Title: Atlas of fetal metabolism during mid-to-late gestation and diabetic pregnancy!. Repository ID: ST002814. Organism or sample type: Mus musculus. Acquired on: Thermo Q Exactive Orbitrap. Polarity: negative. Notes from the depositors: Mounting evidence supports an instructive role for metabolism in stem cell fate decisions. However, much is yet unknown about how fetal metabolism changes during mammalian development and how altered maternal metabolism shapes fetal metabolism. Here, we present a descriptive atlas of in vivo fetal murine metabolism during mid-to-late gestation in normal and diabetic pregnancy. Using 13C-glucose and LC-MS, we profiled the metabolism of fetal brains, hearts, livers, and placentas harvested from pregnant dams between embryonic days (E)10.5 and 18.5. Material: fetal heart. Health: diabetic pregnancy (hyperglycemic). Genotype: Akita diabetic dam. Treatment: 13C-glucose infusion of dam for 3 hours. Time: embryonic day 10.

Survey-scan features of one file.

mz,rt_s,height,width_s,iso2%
197.0386,509,1.7e4,13,-
156.9417,509,1.6e4,23,-
611.0889,512,3.5e5,16,-
302.5326,512,3.4e5,16,-
192.0168,512,2.4e5,20,-
379.0272,512,2.2e5,16,-
232.0095,512,2.0e5,20,-
243.0865,512,1.8e5,20,-
258.0376,512,1.4e5,20,-
99.0073,512,1.3e5,39,-
303.5359,512,1.1e5,20,-
378.1076,512,1.1e5,20,-
98.0232,512,1.0e5,221,-
304.0375,512,9.2e4,20,-
326.0375,512,8.9e4,20,-
190.0168,512,8.1e4,20,-
305.5427,512,7.9e4,23,-
313.0433,512,6.6e4,20,-
171.0398,512,6.2e4,20,-
328.0444,512,6.0e4,20,-
120.9794,512,5.5e4,13,-
817.1077,512,5.3e4,13,-
327.0410,512,5.0e4,16,-
315.0499,512,4.9e4,16,-
421.1151,512,4.4e4,13,-
316.0531,512,4.1e4,16,-
515.0537,512,3.9e4,16,-
226.0346,512,3.7e4,36,-
130.0607,512,3.6e4,13,-
147.0228,512,3.5e4,29,-
162.0182,512,2.9e4,35,-
318.0600,512,2.8e4,13,-
133.0128,516,5.0e5,20,-
168.9894,516,4.2e5,20,-
163.0234,516,3.2e5,20,-
148.0318,516,3.0e5,35,-
361.0167,516,2.9e5,16,-
171.9994,516,2.2e5,20,-
614.0990,516,2.1e5,16,29
260.9927,516,1.7e5,16,-
73.0280,516,1.7e5,29,-
364.0268,516,1.5e5,16,-
382.0368,516,1.2e5,16,-
613.1370,516,1.1e5,20,25
628.0547,516,7.8e4,16,-
129.9917,516,6.9e4,16,-
117.0038,516,5.3e4,16,-
253.0496,516,5.0e4,20,-
617.1091,516,5.0e4,16,-
273.0374,516,4.9e4,20,-
178.0336,516,4.7e4,16,-
616.1475,516,4.2e4,13,-
120.0278,516,4.0e4,16,-
306.5460,516,3.6e4,13,-
150.0384,516,3.1e4,16,-
513.1311,516,3.0e4,16,-
189.0503,516,2.9e4,16,-
188.0090,516,2.2e4,13,-
190.0247,516,2.1e4,16,-
115.0490,516,2.0e4,16,-
243.0266,519,2.3e5,19,-
426.0209,519,1.8e5,23,-
149.0352,519,1.5e5,16,-
232.0242,519,9.8e4,23,-
351.0464,519,9.6e4,13,-
233.0769,519,9.2e4,19,-
206.0196,519,5.2e4,153,-
172.0238,519,4.8e4,45,-
448.1117,519,3.8e4,16,-
222.0147,519,3.6e4,32,-
279.0867,519,2.8e4,13,-
178.0246,519,2.6e4,23,-
179.0337,519,2.3e4,13,-
94.9915,519,2.3e4,29,-
250.0355,519,2.0e4,32,-
225.0143,519,1.6e4,16,-
122.0233,522,4.7e5,42,-
177.0392,522,3.0e5,19,-
193.0341,522,2.5e5,16,-
398.1290,522,2.3e5,20,-
351.0984,522,1.3e5,13,-
160.0236,522,1.2e5,23,-
195.0285,522,9.6e4,23,-
239.0337,522,9.4e4,13,-
180.0033,522,5.8e4,13,-
221.0077,522,4.3e4,13,-
176.0270,522,3.9e4,26,-
192.0288,522,3.5e4,16,-
189.0294,522,2.9e4,20,-
169.0130,522,2.7e4,29,-
212.0190,522,2.6e4,35,-
246.0147,522,2.5e4,42,-
385.0614,522,2.0e4,13,-
72.9916,522,1.5e4,32,-
120.0188,526,5.0e5,20,-
123.0185,526,1.9e5,23,-
208.0239,526,1.1e5,16,-
298.0229,526,1.1e5,20,-
157.0128,526,7.6e4,29,-
316.0333,526,6.4e4,23,-
260.0879,526,5.6e4,20,-
308.0040,526,4.2e4,16,-
197.0078,526,3.8e4,20,-
197.0191,526,2.4e4,20,-
94.0283,526,1.8e4,13,-
288.9958,529,2.9e5,19,-
167.0084,529,2.6e5,23,-
164.0086,529,1.2e5,13,-
263.9906,529,1.0e5,16,-
219.9770,529,7.8e4,16,-
347.0387,529,5.9e4,16,-
224.0187,529,2.7e4,36,-
531.9174,532,4.1e5,16,-
629.8941,532,2.8e5,13,-
433.9408,532,2.8e5,16,-
335.9646,532,2.8e5,16,-
179.0086,532,1.2e5,25,-
112.9595,532,5.2e4,634,-
194.9087,535,4.6e5,23,-
292.9745,535,4.4e5,26,-
194.9850,535,2.7e5,19,-
258.9851,535,2.6e5,13,-
293.0531,535,2.5e5,29,-
194.9217,535,2.4e5,16,-
229.0108,535,1.7e5,23,-
326.9874,535,1.2e5,20,-
210.0143,535,1.1e5,20,-
264.9858,535,1.0e5,22,-
406.0328,535,1.0e5,26,-
176.9487,535,9.9e4,19,-
79.9642,535,9.4e4,13,-
78.9386,535,7.2e4,19,-
137.9390,535,5.7e4,49,-
232.8926,535,5.7e4,26,-
216.9147,535,5.0e4,23,-
239.0587,535,4.2e4,106,-
158.1252,535,3.9e4,36,-
684.8290,539,4.1e5,33,-
308.0564,539,3.3e5,36,-
84.0076,539,2.7e5,396,-
78.9652,539,2.3e5,23,-
78.9499,539,2.0e5,16,-
73.2307,539,2.0e5,19,-
132.9447,539,1.9e5,23,-
212.0739,539,1.7e5,653,-
880.7819,539,1.6e5,26,-
174.9454,539,1.4e5,23,-
279.9853,539,1.4e5,23,-
80.9617,539,1.3e5,26,-
490.8794,539,1.3e5,29,-
889.2944,539,1.2e5,29,-
333.0583,539,1.2e5,22,-
322.0436,539,1.2e5,19,-
78.9518,539,9.1e4,19,-
134.9417,539,7.4e4,19,-
412.8686,539,7.4e4,19,-
420.0196,539,7.1e4,16,-
295.9800,539,7.1e4,26,-
166.0498,539,5.9e4,127,-
136.9481,539,4.8e4,29,-
588.8559,539,4.6e4,26,-
93.0331,539,4.6e4,634,-
96.9621,542,5.1e5,26,-
292.8661,542,5.0e5,33,-
216.9271,542,4.8e5,29,-
176.9076,542,4.3e5,19,-
135.0190,542,4.2e5,9,-
292.9087,542,4.2e5,19,-
96.9945,542,3.7e5,19,-
238.8931,542,3.6e5,19,-
220.8826,542,3.2e5,19,-
194.9597,542,3.0e5,23,-
97.9722,542,2.9e5,23,-
195.0204,542,2.7e5,19,-
791.3185,542,1.8e5,26,-
292.9838,542,1.7e5,19,-
176.9244,542,1.5e5,23,-
336.8698,542,1.4e5,16,-
292.9546,542,1.3e5,26,-
176.9634,542,1.3e5,19,-
176.9171,542,1.3e5,16,-
198.9166,542,1.2e5,29,-
292.9493,542,1.2e5,23,-
978.7574,542,8.9e4,23,-
185.1105,542,8.8e4,650,-
416.8364,542,7.5e4,23,-
199.1691,542,7.1e4,188,-
390.8121,542,7.0e4,33,-
496.8020,542,5.7e4,20,-
537.7468,542,5.6e4,16,-
282.8382,542,4.8e4,13,-
213.0143,542,3.8e4,42,-
122.9054,545,2.7e5,23,-
167.0006,545,2.6e5,23,-
176.9962,545,2.1e5,23,-
194.8758,545,2.1e5,16,-
300.8493,545,1.8e5,26,-
840.3065,545,1.6e5,26,-
273.0009,545,1.4e5,29,-
318.8595,545,1.3e5,26,-
